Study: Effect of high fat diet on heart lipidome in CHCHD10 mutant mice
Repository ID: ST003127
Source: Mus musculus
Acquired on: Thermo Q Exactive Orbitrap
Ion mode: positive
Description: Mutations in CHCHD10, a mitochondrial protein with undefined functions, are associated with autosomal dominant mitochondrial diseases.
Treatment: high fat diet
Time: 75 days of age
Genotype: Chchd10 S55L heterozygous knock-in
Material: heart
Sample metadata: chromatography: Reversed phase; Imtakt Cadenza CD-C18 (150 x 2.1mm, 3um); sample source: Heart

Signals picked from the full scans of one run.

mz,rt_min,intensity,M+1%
943.8065,25.23,6.2e5,-
844.8105,25.23,5.9e5,-
1044.9796,25.23,4.6e5,-
550.6288,25.23,3.1e5,-
950.9058,25.25,2.8e6,37
996.7793,25.25,1.7e6,63
965.9260,25.25,1.5e6,27
1044.9258,25.25,9.4e5,75
901.7652,25.25,4.9e5,-
886.7883,25.27,1.9e6,52
1157.0399,25.27,1.6e6,77
580.5377,25.27,1.2e6,-
999.9123,25.27,1.1e6,-
1183.0557,25.27,9.7e5,81
1131.0238,25.27,8.9e5,89
737.0575,25.27,6.7e5,-
341.3047,25.27,3.2e5,-
864.7971,25.29,1.2e6,-
970.7643,25.29,4.1e5,-
949.8032,25.29,3.4e5,-
1010.9078,25.31,2.0e6,83
1127.0598,25.31,1.6e6,88
998.9057,25.31,1.0e6,-
1036.9243,25.31,7.8e5,96
919.8061,25.31,7.5e5,-
850.8187,25.31,7.1e5,-
924.7473,25.31,5.4e5,-
969.7599,25.31,3.8e5,-
818.7213,25.31,3.2e5,-
372.3190,25.33,1.0e6,-
884.8423,25.33,5.6e5,-
889.8031,25.33,5.3e5,-
977.8487,25.33,4.2e5,-
920.7682,25.33,3.6e5,-
852.7116,25.33,2.7e5,-
690.6173,25.33,2.4e5,-
945.8215,25.35,8.8e5,55
896.8500,25.35,5.1e5,48
738.0587,25.35,4.2e5,-
921.7307,25.35,3.5e5,-
810.7533,25.35,2.7e5,-
634.5388,25.35,2.1e5,-
758.2199,25.35,1.9e5,-
675.6772,25.37,2.4e6,44
880.7458,25.37,1.6e6,-
856.7435,25.37,1.2e6,-
951.8284,25.37,1.1e6,-
853.7244,25.37,1.1e6,60
897.7290,25.37,7.0e5,54
1026.9936,25.37,6.6e5,80
936.8044,25.37,5.3e5,-
904.7401,25.37,5.3e5,-
877.7275,25.37,5.3e5,84
871.7579,25.37,3.8e5,-
895.7138,25.37,3.7e5,-
931.7716,25.37,3.0e5,-
812.6551,25.37,2.1e5,-
828.7125,25.37,2.0e5,-
386.3772,25.37,1.9e5,-
979.8535,25.37,1.9e5,-
942.8826,25.39,4.7e6,62
923.7448,25.39,7.1e5,-
903.7427,25.39,6.6e5,57
680.6331,25.39,6.2e5,51
933.7868,25.39,3.8e5,-
851.7084,25.39,2.9e5,-
885.8458,25.39,2.9e5,-
860.7684,25.39,2.6e5,-
795.7255,25.39,2.4e5,-
829.7247,25.39,2.1e5,-
610.1844,25.39,2.0e5,-
858.8267,25.41,2.2e6,51
947.8366,25.41,4.5e5,76
873.8249,25.41,4.4e5,-
668.6329,25.41,4.3e5,42
643.6017,25.41,4.2e5,-
894.7964,25.41,3.0e5,-
1121.9968,25.41,2.9e5,-
922.7342,25.41,2.6e5,-
792.5525,25.41,2.6e5,-
751.5619,25.41,2.5e5,-
590.5583,25.41,2.1e5,-
1012.9240,25.43,3.0e6,70
832.8104,25.43,1.9e6,57
921.8226,25.43,1.1e6,71
1018.9152,25.43,1.0e6,101
619.6019,25.43,9.6e5,52
806.7955,25.43,8.5e5,75
617.5863,25.43,8.3e5,63
664.4570,25.43,6.5e5,-
1071.0007,25.43,5.3e5,75
994.7634,25.43,4.5e5,-
1056.9857,25.43,4.0e5,91
837.7706,25.43,3.8e5,73
1000.9652,25.43,3.8e5,-
975.9527,25.43,3.7e5,-
1017.8815,25.43,2.9e5,-
780.7795,25.43,2.5e5,-
549.4874,25.43,2.1e5,-
556.4418,25.43,1.9e5,-
